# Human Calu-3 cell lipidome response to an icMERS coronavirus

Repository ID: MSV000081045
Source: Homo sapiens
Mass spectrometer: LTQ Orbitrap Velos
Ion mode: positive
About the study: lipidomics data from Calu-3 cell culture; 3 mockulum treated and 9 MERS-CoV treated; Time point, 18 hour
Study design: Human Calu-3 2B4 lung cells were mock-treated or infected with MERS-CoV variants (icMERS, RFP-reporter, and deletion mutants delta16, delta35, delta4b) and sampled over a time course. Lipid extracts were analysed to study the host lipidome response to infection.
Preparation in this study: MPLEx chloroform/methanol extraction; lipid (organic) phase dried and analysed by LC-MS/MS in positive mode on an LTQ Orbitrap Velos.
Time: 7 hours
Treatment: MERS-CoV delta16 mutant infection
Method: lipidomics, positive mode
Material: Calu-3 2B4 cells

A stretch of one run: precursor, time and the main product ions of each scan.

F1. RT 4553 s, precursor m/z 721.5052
183.9938 (I=100)
185.0193 (I=9)
300.3623 (I=14)
398.4742 (I=8)
399.4327 (I=8)
406.2163 (I=8)
427.4340 (I=9)
441.2971 (I=13)
508.5983 (I=12)
533.6010 (I=14)
535.1415 (I=7)
551.5908 (I=9)
580.6769 (I=7)
597.7017 (I=8)
632.9414 (I=12)
645.3271 (I=13)
656.9098 (I=9)
660.9363 (I=9)
661.6644 (I=14)
663.6362 (I=7)
676.7733 (I=12)
677.5960 (I=9)
685.6974 (I=14)
691.7508 (I=7)
702.8835 (I=46)
703.7764 (I=80)
704.9556 (I=12)
709.3292 (I=7)

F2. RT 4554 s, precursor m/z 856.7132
183.9813 (I=100)
314.9438 (I=2)
375.4202 (I=2)
571.5754 (I=3)
573.6902 (I=2)
574.6179 (I=3)
577.5813 (I=2)
592.5827 (I=2)
600.6632 (I=3)
602.8403 (I=3)
674.0087 (I=2)
740.7673 (I=3)
771.6968 (I=2)
778.9725 (I=3)
796.8287 (I=3)
797.7637 (I=5)
821.0675 (I=4)
838.0609 (I=4)
838.8259 (I=16)
839.6376 (I=4)

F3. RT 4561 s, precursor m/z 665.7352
282.3156 (I=9)
283.3185 (I=6)
338.3780 (I=10)
339.3811 (I=8)
352.3934 (I=71)
353.3968 (I=22)
356.3890 (I=8)
357.3928 (I=3)
576.6450 (I=2)
577.6466 (I=11)
595.6536 (I=2)
646.7221 (I=22)
647.7253 (I=14)
665.7351 (I=100)

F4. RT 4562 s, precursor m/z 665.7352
282.2718 (I=11)
283.3380 (I=8)
297.2852 (I=2)
338.4126 (I=15)
352.3843 (I=29)
510.6793 (I=4)
552.3982 (I=11)
553.4086 (I=19)
576.8327 (I=5)
577.7355 (I=39)
578.8602 (I=2)
595.8210 (I=5)
607.7072 (I=3)
608.4903 (I=22)
609.4383 (I=100)
610.4811 (I=2)
646.8020 (I=40)
647.7791 (I=64)
648.7625 (I=23)

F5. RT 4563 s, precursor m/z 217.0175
114.0868 (I=14)
115.0673 (I=14)
121.1420 (I=8)
123.0165 (I=8)
133.0889 (I=8)
135.0891 (I=10)
155.1683 (I=64)
156.1966 (I=10)
157.1536 (I=100)
158.1286 (I=16)
159.1043 (I=15)
161.0060 (I=8)
173.0993 (I=16)
185.1452 (I=16)
189.1084 (I=25)
199.2324 (I=95)
200.2010 (I=13)

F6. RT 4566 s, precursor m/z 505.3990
123.0704 (I=5)
219.1878 (I=6)
235.1869 (I=5)
291.1297 (I=5)
322.3167 (I=5)
331.3785 (I=5)
333.2557 (I=6)
343.0451 (I=6)
347.2048 (I=6)
363.3175 (I=6)
379.1497 (I=8)
389.2681 (I=10)
411.3373 (I=7)
417.2209 (I=18)
421.2963 (I=8)
445.3391 (I=18)
447.1631 (I=39)
448.3854 (I=5)
459.5165 (I=17)
462.7628 (I=4)
469.4445 (I=10)
475.8592 (I=12)
478.1824 (I=12)
487.3947 (I=100)
488.4662 (I=23)
489.2751 (I=4)
496.8758 (I=38)
497.6075 (I=31)

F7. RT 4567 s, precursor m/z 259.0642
59.0873 (I=5)
99.1304 (I=8)
101.0878 (I=6)
114.0249 (I=9)
123.1019 (I=7)
147.1951 (I=4)
151.0979 (I=7)
157.0313 (I=26)
189.1893 (I=3)
199.1803 (I=52)
199.9498 (I=2)
201.1022 (I=14)
202.1133 (I=7)
203.1751 (I=6)
209.2278 (I=22)
213.1787 (I=5)
215.1425 (I=4)
217.1880 (I=64)
223.1832 (I=9)
225.0924 (I=10)
231.2426 (I=30)
240.1131 (I=9)
241.1548 (I=100)

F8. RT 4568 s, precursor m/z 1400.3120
371.4152 (I=13)
437.5296 (I=8)
543.6534 (I=9)
798.4983 (I=16)
804.9121 (I=9)
824.0074 (I=6)
824.9147 (I=20)
936.3140 (I=19)
937.3669 (I=7)
955.1742 (I=5)
980.1085 (I=19)
1022.2544 (I=13)
1074.2379 (I=5)
1105.3964 (I=14)
1146.0455 (I=6)
1149.2267 (I=10)
1164.9946 (I=14)
1166.6277 (I=7)
1233.3392 (I=5)
1256.4585 (I=10)
1270.7017 (I=7)
1288.3485 (I=14)
1289.1407 (I=5)
1339.6198 (I=11)
1340.5341 (I=15)
1372.6259 (I=8)
1381.2010 (I=12)
1383.2175 (I=100)

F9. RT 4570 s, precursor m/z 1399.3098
343.2460 (I=17)
395.7058 (I=47)
439.5226 (I=22)
489.5486 (I=31)
533.9143 (I=46)
625.6530 (I=40)
652.6661 (I=25)
653.6464 (I=16)
667.6630 (I=21)
759.8828 (I=32)
817.9850 (I=18)
818.7522 (I=25)
891.6707 (I=27)
957.9037 (I=45)
1076.3613 (I=22)
1081.8540 (I=30)
1144.2745 (I=31)
1145.9209 (I=20)
1196.4033 (I=50)
1255.0518 (I=79)
1305.3676 (I=46)
1321.5844 (I=21)
1355.4071 (I=31)
1358.3816 (I=16)
1371.6283 (I=28)
1380.6205 (I=57)
1381.5291 (I=100)
1382.3840 (I=41)

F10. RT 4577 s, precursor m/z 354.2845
103.0078 (I=100)
175.0381 (I=62)
295.3040 (I=5)
318.2402 (I=2)
319.2738 (I=2)
336.3409 (I=18)
337.3457 (I=31)

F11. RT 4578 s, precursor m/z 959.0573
574.5611 (I=8)
576.7148 (I=26)
577.7083 (I=9)
593.6141 (I=8)
597.4394 (I=8)
639.4384 (I=8)
647.0278 (I=29)
651.8245 (I=12)
659.6312 (I=27)
674.7118 (I=10)
675.8105 (I=10)
685.8560 (I=7)
687.7044 (I=10)
769.9385 (I=12)
796.4302 (I=14)
842.7079 (I=8)
854.7523 (I=8)
870.9711 (I=9)
873.5976 (I=8)
898.8041 (I=8)
899.8105 (I=15)
900.9488 (I=11)
911.9608 (I=9)
924.0326 (I=34)
930.1326 (I=8)
940.6036 (I=12)
941.3843 (I=100)
942.2415 (I=99)

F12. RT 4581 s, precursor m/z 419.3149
85.0562 (I=15)
127.0300 (I=65)
141.0442 (I=10)
148.9970 (I=7)
191.0973 (I=4)
193.0920 (I=3)
203.1175 (I=5)
225.1113 (I=5)
236.2458 (I=4)
247.1694 (I=5)
261.2286 (I=11)
275.0855 (I=100)
277.2046 (I=3)
289.2382 (I=5)
293.2595 (I=23)
303.3241 (I=4)
315.3440 (I=3)
328.3124 (I=5)
345.1919 (I=6)
347.6653 (I=3)
359.2752 (I=11)
363.4221 (I=7)
365.3575 (I=4)
383.3648 (I=3)
384.2180 (I=5)
401.4369 (I=54)
402.3231 (I=19)
410.8797 (I=5)

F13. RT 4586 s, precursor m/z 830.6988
184.0209 (I=100)
185.1288 (I=2)
315.3175 (I=2)
392.8624 (I=2)
446.4555 (I=2)
551.5013 (I=3)
573.8003 (I=4)
589.6279 (I=2)
592.8217 (I=4)
616.6269 (I=2)
626.6002 (I=2)
647.7065 (I=6)
689.7875 (I=12)
734.7162 (I=2)
745.6263 (I=2)
753.5242 (I=2)
767.9815 (I=2)
769.7014 (I=3)
770.5417 (I=4)
771.6454 (I=5)
775.9566 (I=3)
787.6744 (I=3)
812.8907 (I=28)
813.6422 (I=8)

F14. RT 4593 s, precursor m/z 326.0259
222.9936 (I=3)
223.9780 (I=3)
224.9788 (I=34)
233.0360 (I=3)
266.0052 (I=42)
266.9892 (I=100)

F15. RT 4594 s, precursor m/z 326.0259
111.0284 (I=6)
125.1373 (I=6)
127.0950 (I=4)
141.0418 (I=5)
166.8774 (I=4)
170.8863 (I=6)
179.2084 (I=13)
183.2038 (I=12)
211.2279 (I=4)
214.1367 (I=4)
230.0837 (I=4)
248.2680 (I=5)
250.8976 (I=6)
255.2206 (I=4)
256.1592 (I=11)
266.0641 (I=64)
267.1249 (I=19)
268.2930 (I=22)
275.1192 (I=4)
279.2145 (I=5)
280.2510 (I=6)
284.2040 (I=12)
290.2283 (I=8)
291.2344 (I=18)
294.3154 (I=6)
307.2930 (I=21)
308.3191 (I=100)
309.2864 (I=21)

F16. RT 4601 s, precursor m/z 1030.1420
518.9681 (I=8)
625.4860 (I=11)
714.6359 (I=6)
734.1328 (I=11)
770.6187 (I=7)
776.7686 (I=14)
783.9075 (I=7)
787.8215 (I=8)
809.3213 (I=18)
814.8082 (I=7)
826.7262 (I=11)
841.9647 (I=10)
859.4849 (I=9)
865.2201 (I=7)
895.1692 (I=8)
934.8812 (I=9)
942.1434 (I=9)
943.8224 (I=8)
944.7434 (I=22)
945.6587 (I=17)
961.6557 (I=7)
968.0428 (I=16)
969.9871 (I=17)
980.1620 (I=15)
991.1379 (I=7)
1012.1882 (I=76)
1013.2518 (I=100)
1020.3876 (I=8)

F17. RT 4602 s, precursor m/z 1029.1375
236.1852 (I=11)
375.3472 (I=16)
510.0251 (I=8)
520.4429 (I=9)
539.8170 (I=11)
594.8071 (I=11)
631.5717 (I=11)
662.8438 (I=20)
747.8763 (I=11)
787.4783 (I=12)
808.8760 (I=12)
894.8405 (I=18)
913.3397 (I=9)
927.0559 (I=8)
928.8474 (I=11)
945.9451 (I=10)
955.4624 (I=18)
967.1373 (I=8)
968.6950 (I=15)
971.7551 (I=11)
983.3204 (I=11)
993.2220 (I=12)
994.0664 (I=11)
995.3314 (I=20)
1000.0521 (I=25)
1011.5779 (I=40)
1012.3285 (I=100)
1014.6591 (I=12)

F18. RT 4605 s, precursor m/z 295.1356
123.0804 (I=83)
135.0818 (I=45)
138.0263 (I=35)
149.1321 (I=74)
153.1220 (I=34)
153.9213 (I=32)
161.1349 (I=37)
178.9728 (I=100)
179.0266 (I=58)
180.9165 (I=68)
207.0994 (I=63)
220.1277 (I=42)
227.9525 (I=42)
235.1325 (I=45)
249.2223 (I=36)
259.2432 (I=47)
277.1358 (I=43)
277.2108 (I=93)

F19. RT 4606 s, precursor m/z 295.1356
97.0029 (I=8)
99.0040 (I=2)
123.0746 (I=7)
133.0894 (I=3)
139.0473 (I=7)
151.1653 (I=3)
157.0957 (I=3)
165.0973 (I=6)
177.1596 (I=3)
179.1291 (I=4)
181.0418 (I=6)
182.1046 (I=3)
209.2423 (I=4)
210.1121 (I=3)
213.1259 (I=5)
217.1638 (I=2)
221.2730 (I=8)
231.2510 (I=5)
235.0692 (I=17)
237.2002 (I=18)
239.1685 (I=5)
249.2611 (I=8)
253.2989 (I=10)
259.1742 (I=18)
276.1958 (I=2)
277.2299 (I=100)
278.2345 (I=13)
278.9314 (I=4)

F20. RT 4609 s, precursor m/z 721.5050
184.0964 (I=100)
185.1545 (I=9)
338.3465 (I=30)
356.4295 (I=28)
357.6596 (I=10)
389.3476 (I=9)
464.5123 (I=13)
482.5833 (I=13)
519.6765 (I=10)
520.7594 (I=59)
521.6885 (I=38)
548.8326 (I=34)
550.7524 (I=26)
566.8477 (I=15)
590.8822 (I=9)
597.8630 (I=14)
598.6245 (I=9)
629.4941 (I=8)
632.9658 (I=12)
637.0120 (I=9)
661.4775 (I=54)
662.6480 (I=18)
685.4070 (I=15)
686.1778 (I=9)
686.8686 (I=11)
703.0106 (I=20)
703.8468 (I=92)
704.8261 (I=18)

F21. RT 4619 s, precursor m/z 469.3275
171.0202 (I=4)
185.1274 (I=5)
207.2151 (I=3)
212.1937 (I=3)
213.1380 (I=4)
235.1721 (I=3)
253.3125 (I=5)
255.2545 (I=4)
283.2516 (I=5)
295.2881 (I=3)
313.2670 (I=4)
319.2903 (I=3)
325.2583 (I=3)
329.2271 (I=81)
330.2291 (I=21)
351.3353 (I=5)
380.3570 (I=4)
395.2423 (I=10)
402.4065 (I=3)
409.4719 (I=11)
410.4065 (I=8)
411.3921 (I=5)
412.4572 (I=7)
424.3139 (I=3)
426.7756 (I=3)
434.4174 (I=4)
451.3766 (I=100)
452.4986 (I=30)

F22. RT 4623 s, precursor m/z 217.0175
109.9469 (I=6)
111.1457 (I=3)
114.0159 (I=7)
115.0610 (I=5)
129.0553 (I=3)
154.9519 (I=16)
157.1758 (I=76)
158.0732 (I=7)
163.1740 (I=4)
173.0843 (I=19)
174.9932 (I=21)
183.1195 (I=3)
189.1430 (I=7)
191.9177 (I=3)
199.0383 (I=100)

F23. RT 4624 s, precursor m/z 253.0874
99.0440 (I=5)
109.0271 (I=4)
113.1418 (I=4)
115.0865 (I=3)
123.0929 (I=3)
137.1390 (I=5)
138.1456 (I=4)
151.0041 (I=13)
169.0730 (I=15)
177.2090 (I=2)
179.1314 (I=6)
181.1493 (I=2)
189.1486 (I=2)
192.9659 (I=83)
194.0764 (I=4)
195.1193 (I=23)
196.2492 (I=11)
197.0854 (I=3)
207.2615 (I=10)
210.2562 (I=5)
211.0595 (I=100)
217.2434 (I=19)
235.2668 (I=72)
236.2872 (I=23)

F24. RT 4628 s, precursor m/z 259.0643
97.0912 (I=3)
153.1166 (I=3)
156.9727 (I=12)
159.1908 (I=12)
171.1682 (I=5)
175.1256 (I=18)
177.2197 (I=10)
186.0164 (I=5)
199.1084 (I=18)
201.1541 (I=9)
203.1739 (I=7)
211.0835 (I=6)
215.1772 (I=8)
216.2672 (I=2)
217.2195 (I=46)
225.2730 (I=5)
241.1393 (I=100)
242.1766 (I=36)

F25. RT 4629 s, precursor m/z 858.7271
184.0422 (I=100)
185.1128 (I=2)
400.3466 (I=2)
601.7773 (I=4)
622.8672 (I=4)
675.8873 (I=3)
717.7845 (I=4)
798.9315 (I=4)
799.9108 (I=5)
800.7572 (I=4)
841.0706 (I=8)
841.9648 (I=2)

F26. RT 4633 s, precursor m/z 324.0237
121.1460 (I=8)
150.1114 (I=8)
169.1741 (I=4)
175.0930 (I=5)
179.1682 (I=5)
180.1556 (I=6)
206.1029 (I=5)
208.1870 (I=13)
210.1458 (I=7)
225.0618 (I=16)
236.1866 (I=5)
238.1707 (I=8)
239.1943 (I=6)
251.1657 (I=14)
252.1488 (I=17)
263.2411 (I=8)
264.1535 (I=47)
265.0501 (I=17)
266.1531 (I=20)
277.1806 (I=6)
279.2860 (I=22)
287.2793 (I=6)
288.2595 (I=8)
289.2165 (I=8)
296.2875 (I=7)
305.3402 (I=20)
306.3104 (I=100)
307.1618 (I=31)

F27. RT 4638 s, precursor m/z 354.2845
103.0497 (I=100)
137.1494 (I=3)
175.0317 (I=54)
266.2155 (I=4)
318.3943 (I=4)
336.3378 (I=28)
337.3421 (I=37)

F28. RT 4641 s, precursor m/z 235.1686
70.0576 (I=3)
121.0877 (I=5)
123.0234 (I=5)
138.1523 (I=3)
157.0099 (I=7)
165.0821 (I=3)
175.0637 (I=9)
177.0462 (I=4)
179.1195 (I=7)
192.1852 (I=6)
192.9994 (I=100)
194.0050 (I=12)
202.1765 (I=4)
203.0815 (I=2)
217.1511 (I=59)
218.0928 (I=10)

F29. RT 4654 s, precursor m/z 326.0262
222.9941 (I=3)
223.9783 (I=3)
224.9789 (I=35)
233.0360 (I=2)
266.0053 (I=41)
266.9893 (I=100)

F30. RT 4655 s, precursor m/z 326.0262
95.0645 (I=7)
96.9320 (I=5)
151.1048 (I=6)
157.0517 (I=5)
168.1465 (I=6)
182.1765 (I=5)
183.1039 (I=10)
192.1992 (I=6)
197.0920 (I=7)
198.1998 (I=7)
204.0187 (I=5)
212.1886 (I=6)
227.0334 (I=12)
232.1295 (I=4)
234.1913 (I=5)
249.1819 (I=8)
263.0920 (I=9)
266.0214 (I=87)
267.0907 (I=45)
268.0927 (I=9)
270.1981 (I=5)
280.3400 (I=20)
281.2556 (I=8)
282.1615 (I=12)
284.2458 (I=6)
291.1783 (I=23)
308.2168 (I=100)
309.2475 (I=51)

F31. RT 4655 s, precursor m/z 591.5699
93.0704 (I=76)
106.8869 (I=71)
108.0659 (I=83)
113.8703 (I=81)
124.9528 (I=86)
135.1158 (I=87)
145.9121 (I=80)
261.9545 (I=76)
271.2873 (I=83)
324.1191 (I=77)
408.6571 (I=72)
456.9450 (I=100)
542.9870 (I=82)
562.3876 (I=70)

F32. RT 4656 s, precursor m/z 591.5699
265.2201 (I=12)
307.3221 (I=5)
353.4109 (I=5)
369.3400 (I=6)
391.2597 (I=6)
421.2202 (I=6)
437.4922 (I=5)
441.2231 (I=6)
446.4032 (I=5)
455.3680 (I=5)
461.3256 (I=8)
463.5556 (I=9)
465.2608 (I=6)
475.3023 (I=8)
503.3583 (I=12)
506.3423 (I=9)
515.3425 (I=10)
531.4101 (I=21)
532.7244 (I=15)
533.4929 (I=21)
534.5023 (I=6)
535.5980 (I=10)
545.6964 (I=5)
555.6838 (I=11)
573.5632 (I=100)
574.4795 (I=81)
575.2316 (I=6)
584.1116 (I=6)

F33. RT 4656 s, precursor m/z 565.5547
95.0852 (I=11)
234.1536 (I=7)
260.9503 (I=5)
277.9617 (I=7)
281.2925 (I=8)
282.2789 (I=100)
288.2764 (I=5)
299.3025 (I=12)
310.3101 (I=93)
327.3362 (I=7)
334.0294 (I=5)
347.2956 (I=6)
395.1797 (I=7)
399.8140 (I=6)
419.8606 (I=8)
527.4168 (I=6)

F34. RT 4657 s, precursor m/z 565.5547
282.3321 (I=7)
299.1964 (I=12)
307.8576 (I=4)
309.3125 (I=62)
310.2631 (I=10)
327.3648 (I=22)
349.1202 (I=4)
364.2081 (I=4)
377.2153 (I=6)
382.9485 (I=6)
392.4376 (I=4)
395.4348 (I=4)
425.3279 (I=4)
449.4394 (I=5)
483.7703 (I=10)
491.5349 (I=5)
503.3393 (I=5)
505.4518 (I=32)
506.5623 (I=9)
507.3794 (I=17)
508.4589 (I=5)
509.3203 (I=6)
524.5410 (I=5)
529.5938 (I=13)
538.6885 (I=4)
547.5522 (I=100)
548.5781 (I=58)
549.5113 (I=4)

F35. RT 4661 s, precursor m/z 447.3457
83.1140 (I=2)
85.0407 (I=23)
99.0334 (I=20)
141.0476 (I=85)
148.9365 (I=8)
287.9874 (I=5)
289.1088 (I=100)
307.1792 (I=38)
429.3875 (I=4)
431.1169 (I=3)

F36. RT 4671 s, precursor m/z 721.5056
97.9759 (I=2)
101.8776 (I=3)
113.1527 (I=3)
159.1781 (I=2)
160.0466 (I=3)
164.0738 (I=2)
184.0732 (I=100)
185.0770 (I=10)
254.1911 (I=2)
320.1517 (I=3)
338.3775 (I=15)
518.0944 (I=2)
566.6212 (I=4)
632.7026 (I=5)
659.1597 (I=3)
671.4940 (I=2)

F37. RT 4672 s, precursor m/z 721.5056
183.9518 (I=100)
185.0784 (I=28)
327.1828 (I=10)
338.3716 (I=29)
535.3499 (I=12)
566.7684 (I=23)
567.6738 (I=39)
580.5880 (I=59)
589.4897 (I=10)
594.8420 (I=21)
595.7808 (I=59)
597.4532 (I=22)
605.8081 (I=21)
632.9091 (I=39)
633.7382 (I=26)
636.4436 (I=23)
643.5996 (I=15)
647.5146 (I=19)
651.6805 (I=10)
660.8820 (I=23)
661.7981 (I=48)
663.7193 (I=24)
686.5907 (I=14)
695.1018 (I=11)
702.7516 (I=55)
703.7281 (I=97)
704.6137 (I=27)
712.1024 (I=14)

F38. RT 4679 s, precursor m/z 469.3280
157.0504 (I=6)
213.0915 (I=4)
231.1107 (I=3)
267.1628 (I=7)
283.2004 (I=9)
323.3388 (I=5)
325.3251 (I=6)
329.3047 (I=100)
330.2724 (I=23)
337.3048 (I=10)
343.4253 (I=4)
351.3300 (I=5)
353.2322 (I=4)
379.4219 (I=4)
395.3886 (I=7)
398.0992 (I=4)
405.4249 (I=4)
407.4402 (I=5)
408.3724 (I=6)
409.2982 (I=33)
410.3599 (I=11)
411.3504 (I=14)
419.9375 (I=4)
433.4790 (I=9)
439.3385 (I=4)
450.3515 (I=7)
451.4956 (I=55)
452.4110 (I=25)

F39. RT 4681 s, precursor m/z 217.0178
59.0415 (I=23)
110.9611 (I=8)
114.0586 (I=7)
114.9374 (I=5)
128.8954 (I=5)
147.0922 (I=3)
154.9542 (I=48)
157.0929 (I=100)
158.0166 (I=17)
159.0552 (I=4)
161.1166 (I=10)
171.0142 (I=9)
173.2051 (I=31)
175.0352 (I=15)
183.0531 (I=9)
194.9838 (I=2)
197.9332 (I=5)
199.1797 (I=32)
200.1102 (I=11)

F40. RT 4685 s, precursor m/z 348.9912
99.0745 (I=6)
109.1176 (I=4)
148.9507 (I=4)
166.0611 (I=5)
167.0321 (I=4)
177.2183 (I=8)
192.0244 (I=6)
194.1941 (I=4)
217.2559 (I=9)
221.2318 (I=11)
229.7787 (I=8)
233.1113 (I=9)
247.2461 (I=10)
269.2451 (I=4)
275.2874 (I=7)
289.3289 (I=9)
291.2191 (I=25)
292.7585 (I=5)
304.3087 (I=4)
305.1707 (I=8)
307.0989 (I=9)
308.1035 (I=4)
313.3906 (I=10)
317.3447 (I=5)
321.3680 (I=9)
331.3259 (I=100)
332.2957 (I=13)
339.3926 (I=7)

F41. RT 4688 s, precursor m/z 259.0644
76.0321 (I=10)
90.0032 (I=7)
110.9939 (I=7)
123.1162 (I=7)
137.0873 (I=9)
143.0328 (I=15)
151.0958 (I=17)
157.0365 (I=14)
159.0931 (I=9)
177.1518 (I=6)
199.2187 (I=50)
200.1781 (I=8)
203.2317 (I=7)
212.1659 (I=9)
215.1990 (I=26)
216.0846 (I=5)
217.1141 (I=35)
227.2800 (I=10)
241.1634 (I=100)

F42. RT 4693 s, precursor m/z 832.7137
183.9912 (I=100)
184.9018 (I=5)
281.1028 (I=4)
282.3240 (I=2)
300.3293 (I=23)
338.6750 (I=10)
355.1700 (I=10)
446.3335 (I=4)
455.5109 (I=2)
504.3967 (I=2)
533.3954 (I=5)
535.5283 (I=2)
561.7390 (I=5)
576.4219 (I=3)
594.8151 (I=4)
658.9291 (I=4)
660.7809 (I=2)
670.5023 (I=3)
691.8192 (I=5)
702.5589 (I=3)
738.0291 (I=2)
747.7651 (I=3)
767.9274 (I=3)
772.7692 (I=5)
773.7414 (I=15)
796.9575 (I=5)
814.7329 (I=17)
815.7637 (I=9)

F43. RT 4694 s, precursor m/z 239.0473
89.0694 (I=5)
111.0447 (I=2)
113.1162 (I=6)
123.1220 (I=6)
124.0685 (I=5)
133.1782 (I=8)
137.1055 (I=7)
139.1435 (I=5)
151.1224 (I=7)
153.1231 (I=2)
155.1649 (I=4)
167.2069 (I=4)
169.1840 (I=3)
175.1748 (I=5)
177.1613 (I=2)
178.0992 (I=3)
179.1035 (I=68)
181.0058 (I=5)
193.1812 (I=16)
195.1833 (I=10)
196.1380 (I=21)
197.0903 (I=36)
197.8197 (I=2)
203.2364 (I=14)
221.1543 (I=100)
222.2233 (I=23)
230.2565 (I=2)

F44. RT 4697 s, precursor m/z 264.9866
95.0853 (I=4)
97.1009 (I=3)
109.1010 (I=2)
111.1169 (I=3)
121.1010 (I=2)
123.1173 (I=2)
135.1167 (I=4)
137.1327 (I=2)
221.9925 (I=8)
222.9766 (I=100)
223.9779 (I=74)
224.9787 (I=25)
241.9867 (I=2)
247.2419 (I=14)
247.9713 (I=2)
264.9866 (I=78)

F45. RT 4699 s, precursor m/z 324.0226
157.9452 (I=4)
176.2211 (I=3)
179.1780 (I=9)
180.0598 (I=9)
193.1605 (I=4)
197.1764 (I=4)
207.1645 (I=5)
216.2701 (I=4)
218.1720 (I=6)
222.1723 (I=6)
235.2567 (I=3)
239.0382 (I=4)
249.1680 (I=4)
250.0156 (I=4)
261.1763 (I=6)
264.1732 (I=46)
265.0507 (I=13)
266.2050 (I=11)
267.0760 (I=4)
268.2882 (I=5)
278.2968 (I=8)
279.2076 (I=7)
281.2685 (I=6)
296.3073 (I=3)
305.3215 (I=15)
306.3221 (I=100)
307.2342 (I=15)
308.2525 (I=4)

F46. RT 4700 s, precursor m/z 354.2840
102.9984 (I=100)
111.0896 (I=3)
175.0349 (I=69)
183.0898 (I=2)
294.2661 (I=8)
295.2896 (I=4)
308.2987 (I=3)
312.2312 (I=3)
318.3083 (I=4)
319.3632 (I=4)
336.2968 (I=22)
337.3305 (I=39)

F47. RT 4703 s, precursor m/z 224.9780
97.0834 (I=3)
109.1306 (I=8)
112.0267 (I=2)
121.1042 (I=4)
123.0720 (I=5)
125.1218 (I=2)
137.1022 (I=10)
138.1366 (I=2)
141.0121 (I=3)
151.1089 (I=6)
162.0873 (I=2)
164.1217 (I=3)
165.1730 (I=13)
167.0785 (I=3)
169.1024 (I=5)
179.1807 (I=38)
182.2322 (I=9)
183.1288 (I=8)
184.0107 (I=6)
189.1409 (I=5)
207.1594 (I=100)
208.1674 (I=13)

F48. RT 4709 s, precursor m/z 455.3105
111.1028 (I=7)
209.0547 (I=7)
223.1112 (I=7)
226.9836 (I=7)
279.1238 (I=10)
281.2069 (I=13)
315.2664 (I=18)
325.1519 (I=7)
329.1684 (I=17)
339.2465 (I=8)
341.4064 (I=7)
356.2034 (I=7)
367.1815 (I=6)
369.9442 (I=8)
371.2902 (I=12)
373.1157 (I=14)
377.4142 (I=7)
381.1114 (I=11)
395.2876 (I=36)
396.3050 (I=9)
397.1894 (I=25)
399.4117 (I=6)
412.7079 (I=10)
419.3595 (I=8)
437.3036 (I=100)
438.3759 (I=37)
447.4966 (I=9)
455.3153 (I=61)

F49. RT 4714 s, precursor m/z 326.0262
123.1283 (I=8)
151.0384 (I=5)
175.0963 (I=5)
181.0824 (I=7)
182.1443 (I=4)
185.2299 (I=8)
212.1599 (I=5)
213.0021 (I=4)
221.0975 (I=5)
222.1480 (I=6)
232.1841 (I=4)
239.1476 (I=7)
241.2322 (I=8)
248.1335 (I=8)
251.2336 (I=9)
252.1891 (I=10)
265.0601 (I=9)
266.0803 (I=59)
267.0827 (I=25)
268.2176 (I=22)
281.2816 (I=5)
284.3220 (I=6)
289.0088 (I=5)
291.2272 (I=8)
295.1730 (I=6)
307.3233 (I=21)
308.2015 (I=100)
309.2464 (I=31)

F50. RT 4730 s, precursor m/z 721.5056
184.0249 (I=100)
185.0999 (I=27)
326.1964 (I=8)
397.3105 (I=10)
433.4024 (I=14)
479.1047 (I=8)
485.4163 (I=12)
511.3752 (I=9)
575.5610 (I=29)
591.0594 (I=10)
597.6384 (I=9)
623.8044 (I=11)
633.7097 (I=13)
635.6268 (I=10)
639.4957 (I=9)
658.6603 (I=13)
660.7515 (I=19)
661.6138 (I=55)
663.6244 (I=26)
669.3140 (I=9)
676.5895 (I=13)
679.3348 (I=13)
685.6382 (I=13)
687.3609 (I=9)
692.8046 (I=10)
703.0135 (I=19)
703.8102 (I=68)
704.6415 (I=13)

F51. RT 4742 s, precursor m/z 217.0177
111.0282 (I=4)
130.1202 (I=2)
140.0897 (I=4)
147.0908 (I=3)
155.0713 (I=22)
155.8987 (I=2)
157.1505 (I=100)
158.1396 (I=14)
161.1813 (I=18)
173.0929 (I=46)
181.1361 (I=7)
183.1377 (I=8)
199.2260 (I=43)
200.1350 (I=7)
215.1805 (I=5)
